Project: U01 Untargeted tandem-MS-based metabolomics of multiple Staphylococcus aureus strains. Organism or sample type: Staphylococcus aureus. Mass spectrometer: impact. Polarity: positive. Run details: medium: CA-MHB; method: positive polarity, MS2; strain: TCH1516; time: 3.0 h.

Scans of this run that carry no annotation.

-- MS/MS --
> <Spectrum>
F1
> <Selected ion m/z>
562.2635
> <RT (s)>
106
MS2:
249.070[1.000] 197.125[0.655] 348.140[0.493] 215.137[0.324] 296.199[0.290] 173.129[0.271] 187.147[0.265] 250.074[0.154]
201.127[0.134] 349.138[0.128] 134.044[0.119] 86.098[0.114] 297.195[0.112] 198.139[0.100] 142.117[0.081] 187.113[0.080]
330.128[0.068] 203.071[0.064]

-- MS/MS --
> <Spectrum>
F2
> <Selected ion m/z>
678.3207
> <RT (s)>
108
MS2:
244.128[1.000] 322.112[0.788] 678.329[0.771] 435.210[0.752] 417.188[0.736] 304.105[0.617] 407.202[0.481] 235.079[0.372]
389.196[0.295] 418.205[0.167] 436.223[0.162] 147.075[0.145] 323.120[0.120] 245.129[0.115] 294.111[0.109] 408.216[0.098]
305.108[0.096] 357.210[0.082]

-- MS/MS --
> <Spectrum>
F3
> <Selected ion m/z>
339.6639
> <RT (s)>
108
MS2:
235.085[1.000] 304.111[0.588] 217.073[0.302] 322.119[0.255] 190.058[0.198] 189.079[0.162] 236.081[0.147] 294.118[0.141]
305.102[0.129] 193.073[0.128] 110.074[0.126] 227.106[0.085] 130.046[0.082] 244.133[0.081] 218.064[0.071] 207.099[0.067]
259.079[0.065] 174.068[0.063]

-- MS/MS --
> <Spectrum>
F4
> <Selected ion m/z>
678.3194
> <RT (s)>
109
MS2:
244.128[1.000] 322.113[0.839] 304.101[0.732] 417.190[0.731] 678.324[0.724] 435.194[0.721] 235.082[0.462] 407.203[0.404]
389.195[0.263] 436.200[0.199] 245.135[0.153] 147.073[0.147] 418.183[0.133] 408.206[0.127] 357.212[0.119] 323.110[0.116]
305.098[0.103] 294.126[0.072]

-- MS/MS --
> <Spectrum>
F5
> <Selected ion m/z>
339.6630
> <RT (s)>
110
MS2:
235.087[1.000] 304.098[0.379] 217.066[0.302] 190.065[0.238] 236.087[0.214] 322.094[0.202] 322.125[0.196] 259.088[0.160]
218.075[0.148] 189.076[0.145] 218.052[0.143] 217.092[0.141] 193.078[0.125] 110.072[0.108] 189.100[0.107] 294.137[0.103]
305.109[0.089] 294.101[0.086]

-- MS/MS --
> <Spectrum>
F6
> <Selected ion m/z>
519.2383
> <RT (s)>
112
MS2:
215.144[1.000] 259.099[0.583] 197.127[0.461] 241.077[0.337] 148.064[0.229] 102.058[0.219] 243.140[0.177] 216.144[0.172]
225.124[0.147] 213.092[0.114] 130.050[0.106] 141.069[0.103] 170.125[0.097] 277.114[0.092] 86.100[0.085] 195.079[0.083]
260.099[0.076] 198.142[0.073]

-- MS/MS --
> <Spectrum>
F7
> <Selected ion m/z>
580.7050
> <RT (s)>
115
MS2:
201.127[1.000] 130.050[0.403] 256.096[0.285] 262.113[0.268] 228.103[0.266] 245.089[0.201] 202.132[0.192] 227.069[0.192]
244.141[0.174] 147.076[0.173] 229.125[0.167] 183.117[0.164] 185.053[0.164] 484.213[0.159] 325.113[0.156] 199.060[0.152]
315.130[0.151] 320.135[0.147]

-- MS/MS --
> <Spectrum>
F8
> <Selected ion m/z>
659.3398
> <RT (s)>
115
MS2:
659.344[1.000] 243.106[0.930] 390.168[0.524] 373.145[0.517] 355.116[0.476] 259.095[0.462] 171.110[0.456] 132.074[0.447]
384.215[0.403] 276.122[0.389] 270.179[0.373] 226.078[0.370] 258.103[0.368] 356.105[0.366] 512.287[0.301] 271.147[0.287]
214.113[0.260] 339.201[0.252]

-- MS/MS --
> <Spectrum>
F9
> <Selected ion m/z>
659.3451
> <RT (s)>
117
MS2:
659.339[1.000] 243.109[0.866] 390.165[0.523] 373.136[0.458] 258.110[0.430] 355.126[0.417] 384.227[0.416] 132.075[0.386]
171.112[0.370] 276.117[0.348] 259.094[0.323] 356.111[0.295] 226.084[0.280] 270.179[0.271] 339.202[0.250] 512.277[0.243]
271.143[0.228] 214.118[0.226]

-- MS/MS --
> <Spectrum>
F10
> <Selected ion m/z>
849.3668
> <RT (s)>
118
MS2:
475.155[1.000] 245.076[0.804] 588.239[0.684] 588.265[0.677] 262.096[0.625] 716.307[0.413] 346.113[0.378] 375.196[0.349]
358.161[0.343] 231.097[0.293] 560.262[0.292] 242.147[0.289] 570.237[0.263] 476.160[0.258] 244.086[0.248] 229.151[0.234]
589.248[0.218] 231.067[0.203]

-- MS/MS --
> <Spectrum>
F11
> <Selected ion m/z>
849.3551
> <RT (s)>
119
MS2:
475.183[1.000] 245.081[0.930] 346.136[0.586] 588.257[0.538] 262.116[0.529] 231.099[0.474] 358.173[0.425] 375.191[0.345]
242.162[0.344] 716.301[0.339] 244.101[0.290] 203.103[0.249] 560.271[0.241] 570.249[0.240] 716.353[0.222] 457.161[0.221]
476.172[0.217] 229.153[0.197]

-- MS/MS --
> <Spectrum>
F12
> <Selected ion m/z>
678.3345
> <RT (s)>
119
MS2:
244.134[1.000] 322.132[0.694] 435.216[0.595] 435.171[0.471] 227.100[0.369] 344.203[0.368] 231.110[0.359] 304.110[0.354]
407.215[0.324] 147.082[0.309] 235.095[0.292] 417.178[0.279] 417.210[0.278] 436.206[0.246] 346.154[0.238] 475.204[0.237]
245.096[0.221] 245.141[0.215]

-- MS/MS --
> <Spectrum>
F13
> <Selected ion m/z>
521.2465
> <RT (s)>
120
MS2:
261.126[1.000] 262.132[0.137] 136.081[0.130] 136.067[0.117] 155.085[0.081] 233.137[0.057]

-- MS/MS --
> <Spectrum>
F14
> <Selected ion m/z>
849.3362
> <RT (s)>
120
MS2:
475.185[1.000] 245.081[0.977] 849.328[0.893] 346.135[0.650] 262.109[0.630] 588.250[0.523] 231.100[0.467] 358.171[0.445]
242.163[0.333] 244.093[0.326] 375.197[0.309] 229.152[0.295] 560.276[0.283] 716.291[0.277] 716.335[0.250] 570.249[0.234]
457.172[0.212] 203.105[0.202]

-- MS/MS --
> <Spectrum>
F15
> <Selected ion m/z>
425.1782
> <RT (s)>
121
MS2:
203.105[1.000] 245.081[0.871] 231.100[0.696] 346.129[0.660] 227.071[0.323] 134.049[0.320] 199.070[0.317] 251.141[0.294]
140.072[0.291] 328.122[0.236] 185.099[0.212] 84.047[0.183] 181.061[0.181] 213.092[0.163] 347.135[0.144] 217.078[0.131]
274.142[0.123] 204.109[0.121]

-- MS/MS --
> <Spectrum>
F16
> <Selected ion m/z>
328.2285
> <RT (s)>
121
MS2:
116.072[1.000] 185.168[0.709] 86.098[0.537] 229.167[0.136] 186.172[0.088] 299.090[0.059] 117.085[0.055] 110.074[0.051]
213.171[0.049] 214.159[0.047] 167.078[0.042] 213.147[0.040]

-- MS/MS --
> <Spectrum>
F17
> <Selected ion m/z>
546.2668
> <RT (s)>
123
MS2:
187.074[1.000] 300.159[0.620] 159.078[0.491] 247.133[0.473] 185.167[0.359] 86.096[0.294] 148.061[0.248] 272.164[0.169]
213.164[0.163] 197.129[0.152] 235.094[0.149] 141.068[0.138] 301.165[0.112] 102.056[0.103] 217.084[0.101] 201.130[0.095]
248.130[0.091] 231.100[0.085]

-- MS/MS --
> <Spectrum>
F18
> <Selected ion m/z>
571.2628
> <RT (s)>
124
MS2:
187.108[1.000] 268.092[0.609] 286.100[0.317] 367.155[0.159] 188.114[0.156] 185.056[0.155] 240.100[0.136] 258.108[0.116]
269.099[0.083] 339.168[0.079] 385.173[0.051] 368.163[0.046] 287.101[0.046] 428.217[0.040]

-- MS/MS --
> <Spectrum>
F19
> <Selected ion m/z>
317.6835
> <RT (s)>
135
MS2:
129.097[1.000] 136.072[0.863] 244.123[0.496] 227.107[0.460] 119.047[0.353] 130.051[0.311] 147.060[0.288] 256.168[0.248]
91.062[0.218] 84.083[0.207] 84.044[0.197] 142.090[0.179] 183.166[0.172] 147.040[0.171] 173.124[0.169] 147.081[0.154]
173.145[0.153] 300.185[0.147]

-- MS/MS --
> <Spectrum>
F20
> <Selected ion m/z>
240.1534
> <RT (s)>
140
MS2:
110.072[1.000] 235.119[0.189] 178.134[0.167] 234.125[0.072] 83.061[0.062] 190.134[0.059] 166.055[0.050] 111.077[0.044]

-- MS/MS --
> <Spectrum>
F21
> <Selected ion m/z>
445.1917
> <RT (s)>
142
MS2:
130.051[1.000] 183.150[0.695] 102.056[0.664] 147.076[0.581] 241.080[0.419] 142.087[0.305] 211.143[0.291] 316.185[0.286]
84.046[0.212] 229.102[0.178] 201.105[0.177] 342.191[0.168] 104.056[0.160] 223.079[0.136] 219.139[0.134] 258.099[0.106]
259.090[0.095] 167.080[0.092]

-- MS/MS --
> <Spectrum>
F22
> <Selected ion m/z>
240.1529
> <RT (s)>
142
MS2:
110.073[1.000] 178.142[0.232] 86.098[0.170] 234.129[0.138] 93.047[0.098] 120.050[0.096] 95.057[0.093] 111.068[0.092]
235.119[0.092] 116.073[0.091] 83.059[0.082] 156.088[0.080] 166.069[0.079] 84.079[0.066] 175.126[0.063] 160.097[0.058]
175.096[0.056] 157.113[0.054]

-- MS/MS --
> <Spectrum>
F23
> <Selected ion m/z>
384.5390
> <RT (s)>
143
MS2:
110.071[1.000] 266.126[0.625] 155.092[0.492] 235.120[0.327] 259.135[0.279] 249.098[0.254] 363.180[0.241] 217.118[0.181]
207.123[0.177] 315.158[0.146] 237.127[0.145] 101.071[0.138] 84.044[0.119] 183.149[0.107] 267.128[0.083] 208.110[0.080]
166.062[0.080] 345.171[0.080]

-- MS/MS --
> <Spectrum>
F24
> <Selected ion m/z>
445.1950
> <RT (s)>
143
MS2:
130.050[1.000] 147.078[0.632] 183.149[0.537] 102.055[0.491] 241.083[0.443] 142.087[0.398] 84.047[0.289] 342.188[0.186]
211.145[0.184] 258.112[0.181] 104.055[0.177] 110.072[0.156] 316.186[0.141] 215.140[0.141] 212.100[0.125] 229.101[0.123]
223.074[0.114] 129.067[0.112]

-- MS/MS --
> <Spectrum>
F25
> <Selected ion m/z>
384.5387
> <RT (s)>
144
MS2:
110.072[1.000] 266.126[0.698] 155.093[0.480] 235.120[0.322] 259.137[0.319] 363.179[0.280] 249.100[0.251] 217.118[0.196]
207.125[0.179] 237.127[0.168] 315.153[0.127] 101.071[0.113] 345.168[0.101] 183.149[0.095] 84.046[0.093] 267.128[0.092]
181.098[0.085] 221.105[0.084]

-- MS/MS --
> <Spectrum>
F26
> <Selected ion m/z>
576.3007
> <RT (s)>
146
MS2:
314.171[1.000] 217.119[0.846] 363.179[0.397] 266.125[0.388] 235.120[0.374] 315.170[0.233] 110.070[0.185] 155.093[0.175]
259.135[0.131] 500.239[0.129] 419.720[0.110] 249.100[0.108] 573.314[0.104] 229.154[0.098] 428.216[0.086] 183.149[0.082]
218.122[0.079] 405.723[0.078]

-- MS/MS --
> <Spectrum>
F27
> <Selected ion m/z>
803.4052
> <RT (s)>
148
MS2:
314.172[1.000] 576.302[0.643] 576.806[0.461] 215.139[0.408] 217.119[0.254] 315.172[0.194] 577.306[0.156] 363.179[0.148]
419.724[0.129] 628.295[0.120] 266.124[0.119] 573.315[0.087] 420.221[0.071] 229.119[0.064] 468.248[0.062] 455.208[0.058]
405.726[0.057] 235.119[0.050]

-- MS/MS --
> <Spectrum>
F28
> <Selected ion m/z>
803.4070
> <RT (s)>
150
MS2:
314.170[1.000] 576.302[0.583] 576.802[0.389] 215.138[0.374] 217.118[0.335] 419.722[0.213] 315.170[0.185] 577.306[0.151]
363.175[0.149] 266.126[0.138] 628.293[0.123] 201.125[0.094] 468.246[0.089] 455.220[0.071] 235.120[0.069] 420.221[0.069]
229.118[0.066] 216.142[0.061]

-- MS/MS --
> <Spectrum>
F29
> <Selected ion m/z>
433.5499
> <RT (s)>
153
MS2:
388.168[1.000] 217.118[0.949] 285.102[0.911] 110.071[0.902] 310.142[0.814] 221.104[0.777] 413.163[0.732] 349.163[0.573]
332.655[0.530] 235.119[0.512] 363.179[0.474] 266.125[0.471] 278.144[0.446] 183.150[0.438] 207.125[0.364] 388.667[0.357]
374.172[0.336] 296.161[0.309]

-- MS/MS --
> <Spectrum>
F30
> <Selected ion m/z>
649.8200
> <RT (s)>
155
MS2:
314.172[1.000] 217.117[0.675] 388.170[0.198] 285.103[0.158] 315.174[0.158] 413.163[0.127] 363.180[0.124] 649.818[0.109]
493.238[0.105] 349.159[0.095] 235.116[0.091] 573.318[0.089] 388.664[0.083] 221.102[0.080] 436.689[0.072] 648.317[0.064]
493.741[0.064] 302.150[0.063]

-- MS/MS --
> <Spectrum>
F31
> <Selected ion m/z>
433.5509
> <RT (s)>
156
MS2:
110.073[1.000] 388.170[0.915] 285.101[0.890] 217.117[0.786] 221.105[0.760] 413.162[0.723] 310.138[0.625] 266.125[0.526]
235.119[0.481] 349.160[0.464] 363.180[0.431] 388.676[0.430] 207.125[0.422] 278.146[0.417] 193.110[0.365] 101.074[0.365]
183.149[0.353] 314.169[0.315]

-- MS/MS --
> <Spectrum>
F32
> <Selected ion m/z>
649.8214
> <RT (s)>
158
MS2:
314.171[1.000] 217.120[0.617] 459.247[0.509] 199.107[0.374] 181.099[0.353] 388.169[0.236] 261.145[0.214] 460.256[0.200]
285.101[0.195] 171.112[0.191] 315.173[0.182] 413.163[0.139] 482.268[0.126] 294.185[0.123] 493.236[0.121] 310.138[0.111]
647.297[0.108] 363.173[0.104]

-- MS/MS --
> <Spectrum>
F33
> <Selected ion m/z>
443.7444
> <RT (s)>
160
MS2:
235.120[1.000] 217.121[0.801] 363.181[0.540] 314.174[0.360] 236.124[0.217] 110.071[0.216] 391.174[0.196] 166.062[0.142]
339.206[0.135] 276.109[0.125] 364.180[0.122] 294.123[0.113] 208.114[0.109] 207.123[0.099] 201.124[0.094] 199.109[0.093]
266.125[0.093] 322.182[0.085]

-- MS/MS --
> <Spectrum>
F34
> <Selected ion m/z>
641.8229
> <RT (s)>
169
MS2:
314.172[1.000] 217.118[0.703] 269.106[0.302] 397.164[0.261] 363.178[0.215] 380.171[0.198] 235.118[0.192] 315.173[0.160]
266.125[0.087] 631.271[0.080] 573.313[0.079] 380.672[0.075] 485.248[0.072] 324.658[0.069] 218.120[0.069] 391.172[0.066]
110.071[0.066] 302.145[0.063]

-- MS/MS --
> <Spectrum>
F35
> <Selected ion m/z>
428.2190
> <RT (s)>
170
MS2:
269.107[1.000] 110.071[0.881] 397.164[0.625] 217.118[0.615] 380.172[0.577] 363.176[0.505] 235.118[0.482] 266.126[0.459]
302.144[0.386] 324.655[0.360] 166.062[0.293] 207.125[0.276] 155.093[0.273] 241.111[0.248] 252.083[0.239] 259.135[0.216]
183.149[0.203] 181.096[0.198]

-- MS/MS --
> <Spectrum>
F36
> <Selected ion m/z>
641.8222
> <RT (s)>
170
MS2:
314.170[1.000] 217.117[0.644] 269.108[0.310] 397.164[0.263] 235.118[0.220] 363.181[0.216] 315.174[0.174] 266.123[0.125]
380.171[0.124] 218.125[0.103] 259.089[0.090] 391.170[0.076] 110.071[0.073] 573.316[0.071] 545.316[0.069] 252.077[0.068]
398.174[0.065] 166.062[0.061]

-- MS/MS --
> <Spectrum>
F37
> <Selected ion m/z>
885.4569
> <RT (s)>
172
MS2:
215.139[1.000] 385.245[0.858] 272.160[0.245] 386.248[0.187] 216.142[0.108] 268.166[0.047]

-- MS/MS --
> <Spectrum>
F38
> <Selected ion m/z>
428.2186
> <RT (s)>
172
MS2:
197.127[1.000] 269.106[0.784] 110.071[0.621] 217.117[0.526] 235.119[0.442] 397.157[0.330] 183.149[0.318] 266.122[0.304]
84.046[0.287] 380.172[0.266] 252.080[0.265] 259.135[0.246] 166.063[0.218] 171.088[0.217] 363.186[0.213] 294.123[0.213]
155.089[0.206] 225.125[0.201]

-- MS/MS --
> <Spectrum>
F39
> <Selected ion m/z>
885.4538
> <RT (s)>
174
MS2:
215.139[1.000] 385.244[0.743] 272.160[0.227] 386.247[0.151] 216.144[0.128] 339.239[0.043]

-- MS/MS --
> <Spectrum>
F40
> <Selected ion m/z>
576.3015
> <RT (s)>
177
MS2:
314.171[1.000] 217.121[0.919] 428.215[0.535] 266.126[0.446] 235.119[0.443] 331.161[0.355] 363.177[0.325] 155.092[0.258]
315.168[0.249] 245.130[0.238] 226.119[0.237] 110.072[0.234] 120.079[0.190] 259.137[0.144] 500.233[0.130] 183.146[0.123]
218.124[0.121] 573.307[0.117]

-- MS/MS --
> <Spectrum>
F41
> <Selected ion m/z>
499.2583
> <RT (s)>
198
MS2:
474.210[1.000] 217.119[0.972] 346.153[0.560] 314.172[0.540] 363.179[0.514] 446.212[0.330] 191.082[0.301] 110.071[0.217]
475.207[0.177] 266.126[0.166] 181.097[0.152] 318.156[0.129] 218.121[0.126] 209.095[0.124] 364.187[0.102] 302.162[0.101]
199.106[0.099] 296.166[0.094]

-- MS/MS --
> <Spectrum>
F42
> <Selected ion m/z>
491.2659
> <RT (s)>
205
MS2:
263.140[1.000] 279.135[0.194] 201.124[0.184] 264.144[0.153] 166.087[0.067] 209.092[0.054] 181.098[0.053] 229.119[0.052]

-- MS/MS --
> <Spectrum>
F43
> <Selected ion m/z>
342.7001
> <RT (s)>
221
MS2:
215.139[1.000] 243.134[0.605] 86.098[0.230] 213.085[0.183] 216.143[0.143] 230.115[0.100] 102.055[0.095] 197.130[0.092]
244.134[0.079] 133.059[0.054] 183.145[0.049]

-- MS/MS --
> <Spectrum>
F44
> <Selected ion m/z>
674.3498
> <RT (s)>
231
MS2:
527.284[1.000] 217.134[0.751] 674.355[0.710] 245.129[0.540] 430.231[0.474] 226.118[0.367] 528.287[0.280] 120.080[0.263]
323.172[0.144] 218.137[0.115] 470.242[0.106] 313.151[0.102] 431.235[0.095] 246.132[0.094] 198.123[0.088] 315.168[0.072]
529.284[0.070] 413.208[0.063]

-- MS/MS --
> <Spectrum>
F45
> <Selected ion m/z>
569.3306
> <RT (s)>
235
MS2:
230.114[1.000] 169.133[0.541] 226.120[0.358] 468.247[0.314] 197.129[0.193] 213.087[0.190] 339.205[0.188] 338.135[0.179]
328.225[0.129] 231.117[0.103] 198.125[0.091] 241.084[0.062] 133.061[0.061] 243.136[0.061] 469.254[0.058] 170.137[0.057]
129.103[0.055] 409.208[0.051]

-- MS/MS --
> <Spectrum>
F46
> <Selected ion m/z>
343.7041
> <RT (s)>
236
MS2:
169.108[1.000] 214.131[0.983] 186.136[0.657] 197.105[0.503] 112.087[0.387] 229.156[0.363] 155.083[0.354] 217.136[0.294]
127.088[0.270] 156.078[0.221] 154.098[0.165] 311.181[0.164] 120.081[0.163] 164.082[0.161] 225.099[0.153] 215.133[0.144]
157.109[0.137] 274.158[0.117]

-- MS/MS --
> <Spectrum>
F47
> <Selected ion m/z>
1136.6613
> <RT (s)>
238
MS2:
1136.660[1.000] 907.555[0.247] 908.561[0.108] 680.396[0.100] 581.331[0.074] 730.361[0.072] 468.246[0.068] 808.487[0.060]
909.563[0.038] 909.505[0.038] 731.362[0.035] 339.205[0.035] 681.396[0.034] 226.119[0.029] 695.405[0.029] 809.494[0.028]
582.333[0.026] 230.111[0.025]

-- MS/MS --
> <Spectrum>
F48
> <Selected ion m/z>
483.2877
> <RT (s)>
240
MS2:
215.139[1.000] 183.147[0.297] 211.144[0.297] 308.198[0.228] 391.234[0.143] 409.246[0.131] 312.194[0.099] 195.113[0.095]
216.141[0.089] 230.114[0.083] 294.182[0.078] 155.082[0.072] 126.054[0.064] 316.187[0.055] 169.133[0.055] 212.103[0.055]
184.150[0.053] 440.252[0.052]

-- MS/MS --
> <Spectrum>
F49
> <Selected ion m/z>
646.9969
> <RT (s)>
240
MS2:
428.213[1.000] 331.160[0.522] 266.125[0.503] 226.119[0.455] 419.721[0.375] 616.828[0.360] 363.179[0.357] 120.081[0.355]
195.113[0.324] 278.150[0.281] 429.217[0.278] 323.170[0.275] 395.228[0.255] 296.160[0.246] 235.121[0.235] 617.328[0.221]
216.097[0.210] 558.292[0.208]

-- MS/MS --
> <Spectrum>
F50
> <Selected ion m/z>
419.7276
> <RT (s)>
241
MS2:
155.081[1.000] 230.114[1.000] 217.134[0.680] 183.149[0.623] 337.224[0.520] 245.129[0.381] 213.087[0.367] 252.135[0.350]
240.172[0.239] 399.203[0.221] 365.218[0.164] 127.086[0.159] 133.060[0.129] 231.117[0.122] 120.081[0.101] 338.227[0.098]
218.138[0.095] 371.208[0.091]

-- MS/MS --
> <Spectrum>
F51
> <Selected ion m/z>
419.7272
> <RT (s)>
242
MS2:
155.081[1.000] 230.113[0.896] 217.134[0.639] 183.149[0.611] 337.223[0.444] 245.128[0.364] 213.087[0.349] 252.134[0.318]
240.171[0.232] 399.203[0.195] 127.086[0.171] 365.219[0.135] 133.060[0.121] 338.226[0.096] 218.138[0.094] 120.080[0.093]
156.084[0.091] 231.116[0.085]

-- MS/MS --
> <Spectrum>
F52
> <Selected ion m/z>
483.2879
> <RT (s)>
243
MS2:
215.139[1.000] 211.144[0.289] 183.149[0.271] 308.197[0.186] 294.181[0.118] 216.141[0.111] 391.233[0.111] 409.245[0.110]
195.113[0.095] 230.114[0.094] 86.097[0.082] 426.267[0.076] 312.192[0.074] 284.121[0.070] 126.055[0.068] 313.150[0.060]
169.133[0.056] 155.082[0.054]

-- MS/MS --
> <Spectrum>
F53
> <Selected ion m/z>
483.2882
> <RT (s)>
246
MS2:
215.139[1.000] 183.149[0.328] 211.144[0.292] 308.197[0.205] 391.235[0.140] 409.241[0.114] 312.192[0.102] 294.182[0.098]
195.114[0.097] 216.143[0.089] 230.113[0.072] 126.056[0.060] 169.133[0.051] 86.096[0.047] 426.273[0.045] 313.149[0.045]
440.249[0.045] 167.115[0.043]

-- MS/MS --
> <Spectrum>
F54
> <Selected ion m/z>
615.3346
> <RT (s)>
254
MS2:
217.134[1.000] 136.076[0.891] 359.194[0.847] 235.145[0.661] 337.225[0.644] 245.130[0.452] 155.081[0.399] 365.220[0.399]
183.149[0.340] 230.115[0.267] 263.140[0.263] 484.273[0.205] 252.134[0.197] 262.142[0.195] 244.129[0.193] 341.185[0.182]
360.195[0.178] 120.080[0.169]

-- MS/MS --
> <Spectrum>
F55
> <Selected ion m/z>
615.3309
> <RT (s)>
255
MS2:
136.076[1.000] 217.133[0.964] 359.192[0.915] 235.143[0.761] 337.222[0.644] 365.218[0.502] 245.129[0.453] 183.148[0.398]
341.182[0.363] 244.129[0.348] 155.082[0.329] 252.135[0.293] 262.139[0.254] 218.137[0.208] 360.195[0.207] 263.139[0.207]
362.205[0.204] 484.270[0.192]

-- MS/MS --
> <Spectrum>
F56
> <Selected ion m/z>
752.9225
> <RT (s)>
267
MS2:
215.139[1.000] 340.162[0.423] 453.245[0.354] 653.359[0.309] 226.119[0.243] 638.350[0.227] 635.350[0.129] 425.251[0.123]
316.187[0.123] 216.142[0.117] 636.343[0.103] 654.362[0.099] 537.301[0.096] 454.248[0.089] 522.269[0.086] 540.278[0.079]
620.338[0.079] 230.114[0.074]

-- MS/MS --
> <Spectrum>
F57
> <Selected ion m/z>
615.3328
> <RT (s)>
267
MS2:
359.192[1.000] 136.075[0.568] 217.133[0.530] 235.144[0.491] 337.224[0.488] 365.216[0.462] 262.139[0.369] 245.128[0.332]
183.148[0.290] 360.197[0.288] 155.081[0.252] 252.133[0.219] 263.140[0.219] 186.123[0.177] 244.131[0.147] 341.179[0.146]
229.153[0.138] 211.148[0.138]

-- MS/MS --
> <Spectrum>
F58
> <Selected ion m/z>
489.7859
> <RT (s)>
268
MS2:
229.155[1.000] 226.119[0.665] 340.162[0.633] 326.207[0.463] 173.129[0.438] 453.244[0.241] 230.158[0.130] 425.250[0.123]
243.109[0.108] 341.164[0.107] 198.124[0.106] 437.215[0.091] 116.073[0.087] 327.210[0.077] 227.121[0.077] 312.171[0.073]
247.157[0.072] 323.134[0.070]

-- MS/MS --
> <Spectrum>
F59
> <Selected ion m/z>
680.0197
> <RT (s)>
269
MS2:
527.285[1.000] 266.124[0.667] 323.174[0.582] 226.120[0.566] 363.181[0.504] 419.720[0.473] 528.290[0.462] 205.117[0.461]
120.080[0.459] 278.151[0.458] 628.295[0.433] 244.130[0.401] 183.148[0.398] 430.235[0.343] 616.831[0.333] 235.118[0.327]
212.140[0.322] 395.232[0.315]

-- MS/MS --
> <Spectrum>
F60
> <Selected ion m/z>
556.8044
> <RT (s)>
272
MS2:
455.265[1.000] 227.102[0.873] 332.147[0.766] 342.181[0.750] 199.108[0.746] 245.128[0.678] 217.132[0.583] 171.148[0.568]
472.290[0.496] 427.269[0.418] 120.081[0.398] 360.193[0.389] 217.082[0.381] 263.138[0.285] 358.213[0.253] 211.144[0.242]
195.111[0.241] 215.139[0.241]

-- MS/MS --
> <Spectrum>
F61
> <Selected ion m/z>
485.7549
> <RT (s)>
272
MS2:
201.139[1.000] 132.081[0.652] 229.133[0.424] 257.129[0.326] 241.155[0.290] 256.145[0.170] 185.163[0.168] 213.159[0.160]
159.089[0.159] 399.168[0.107] 202.142[0.101] 183.147[0.096] 130.066[0.090] 183.113[0.090] 284.134[0.089] 228.133[0.087]
230.134[0.081] 125.071[0.074]

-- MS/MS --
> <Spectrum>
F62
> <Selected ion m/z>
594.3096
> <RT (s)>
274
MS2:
317.147[1.000] 337.227[0.923] 136.075[0.744] 212.105[0.709] 217.136[0.659] 155.080[0.650] 183.150[0.625] 365.220[0.588]
300.120[0.564] 235.145[0.490] 220.097[0.479] 252.134[0.393] 245.129[0.353] 263.140[0.328] 203.068[0.306] 338.229[0.250]
167.082[0.249] 215.142[0.245]

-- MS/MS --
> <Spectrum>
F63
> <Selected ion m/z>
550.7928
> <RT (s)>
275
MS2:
230.114[1.000] 337.224[0.415] 136.076[0.278] 155.081[0.257] 183.150[0.251] 365.219[0.240] 217.134[0.229] 213.088[0.203]
235.144[0.192] 252.134[0.168] 245.129[0.134] 231.118[0.103] 240.171[0.091] 399.203[0.091] 263.139[0.088] 338.226[0.080]
133.061[0.060] 366.222[0.058]

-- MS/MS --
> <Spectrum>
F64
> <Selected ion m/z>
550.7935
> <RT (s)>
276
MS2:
230.113[1.000] 337.223[0.430] 155.081[0.279] 183.149[0.274] 136.075[0.272] 365.218[0.245] 217.134[0.225] 235.145[0.206]
213.086[0.197] 252.134[0.183] 245.128[0.154] 231.116[0.117] 263.139[0.112] 399.203[0.096] 240.171[0.084] 338.226[0.083]
133.061[0.060] 366.220[0.044]

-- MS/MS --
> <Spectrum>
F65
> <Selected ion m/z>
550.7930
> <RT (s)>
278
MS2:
230.114[1.000] 337.224[0.423] 136.075[0.292] 155.081[0.274] 183.150[0.251] 365.220[0.248] 217.134[0.232] 235.145[0.214]
213.088[0.204] 252.135[0.183] 245.129[0.164] 263.140[0.114] 231.117[0.109] 399.204[0.099] 240.171[0.096] 338.227[0.086]
133.061[0.064] 366.224[0.053]

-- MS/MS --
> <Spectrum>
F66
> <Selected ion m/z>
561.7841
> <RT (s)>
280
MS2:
230.114[1.000] 136.075[0.529] 337.223[0.374] 217.133[0.317] 235.144[0.279] 365.221[0.229] 183.148[0.212] 155.081[0.206]
213.087[0.171] 245.129[0.153] 252.135[0.150] 263.139[0.117] 231.116[0.112] 399.202[0.082] 338.227[0.076] 218.136[0.073]
240.171[0.069] 133.061[0.058]

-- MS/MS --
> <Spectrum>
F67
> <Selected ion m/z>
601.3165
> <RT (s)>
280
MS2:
337.225[1.000] 183.149[0.628] 331.163[0.614] 217.133[0.613] 365.218[0.574] 136.075[0.526] 235.145[0.494] 332.148[0.472]
212.103[0.441] 155.080[0.439] 230.115[0.388] 314.133[0.363] 245.129[0.335] 252.134[0.331] 217.084[0.293] 216.098[0.248]
313.151[0.210] 240.170[0.205]

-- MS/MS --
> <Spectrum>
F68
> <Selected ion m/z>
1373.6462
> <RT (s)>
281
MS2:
1373.642[1.000] 934.414[0.662] 440.252[0.600] 935.416[0.326] 229.156[0.248] 441.254[0.136] 916.403[0.129] 821.332[0.116]
212.104[0.113] 534.223[0.111] 553.334[0.094] 936.419[0.087] 1145.507[0.082] 906.421[0.074] 647.302[0.070] 917.407[0.066]
1146.510[0.048] 822.335[0.048]

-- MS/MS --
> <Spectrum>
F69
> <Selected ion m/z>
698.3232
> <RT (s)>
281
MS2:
229.155[1.000] 217.082[0.344] 212.103[0.168] 440.249[0.156] 230.157[0.141] 534.218[0.134] 189.088[0.087] 288.120[0.081]
167.083[0.073] 183.150[0.070] 309.146[0.064] 185.092[0.061] 647.305[0.059] 462.231[0.053] 211.144[0.042] 218.085[0.041]
441.253[0.041]

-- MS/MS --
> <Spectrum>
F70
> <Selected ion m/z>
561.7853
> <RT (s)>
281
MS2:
230.114[1.000] 217.134[0.471] 136.075[0.467] 337.224[0.410] 235.145[0.344] 365.217[0.244] 155.080[0.227] 183.148[0.211]
252.135[0.186] 245.130[0.173] 213.088[0.168] 231.118[0.148] 263.140[0.122] 338.225[0.096] 240.170[0.095] 399.202[0.085]
133.061[0.083] 360.192[0.068]

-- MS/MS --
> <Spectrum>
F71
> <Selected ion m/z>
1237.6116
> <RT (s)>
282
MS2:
1100.571[1.000] 594.324[0.676] 1101.570[0.652] 440.250[0.409] 934.411[0.379] 1102.580[0.252] 838.442[0.240] 595.329[0.205]
365.218[0.190] 229.154[0.173] 935.418[0.164] 871.474[0.118] 839.448[0.118] 609.338[0.105] 441.251[0.104] 337.223[0.104]
821.328[0.084] 230.114[0.079]

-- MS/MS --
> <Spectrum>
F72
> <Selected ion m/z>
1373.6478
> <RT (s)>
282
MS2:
1373.649[1.000] 934.412[0.643] 440.250[0.636] 935.417[0.305] 229.156[0.272] 916.407[0.154] 821.333[0.138] 212.102[0.138]
441.255[0.138] 534.221[0.122] 553.338[0.106] 647.306[0.091] 936.417[0.081] 1145.518[0.076] 917.398[0.065] 1086.545[0.063]
906.416[0.056] 803.319[0.055]

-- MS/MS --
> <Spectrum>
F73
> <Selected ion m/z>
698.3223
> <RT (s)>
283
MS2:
229.155[1.000] 217.082[0.322] 230.158[0.162] 212.101[0.161] 440.254[0.129] 534.225[0.093] 183.149[0.092] 189.087[0.083]
309.147[0.080] 288.119[0.077] 185.091[0.070] 211.143[0.065] 167.081[0.062] 215.141[0.062] 245.116[0.058] 535.222[0.054]
244.130[0.053] 171.077[0.051]

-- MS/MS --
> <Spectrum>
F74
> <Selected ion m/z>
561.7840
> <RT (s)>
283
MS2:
230.114[1.000] 136.076[0.565] 337.224[0.467] 217.133[0.357] 235.144[0.322] 155.082[0.252] 183.148[0.242] 213.088[0.220]
245.128[0.183] 365.218[0.174] 263.140[0.133] 252.136[0.131] 399.203[0.120] 231.116[0.118] 240.171[0.081] 338.227[0.078]
527.292[0.070] 236.146[0.064]
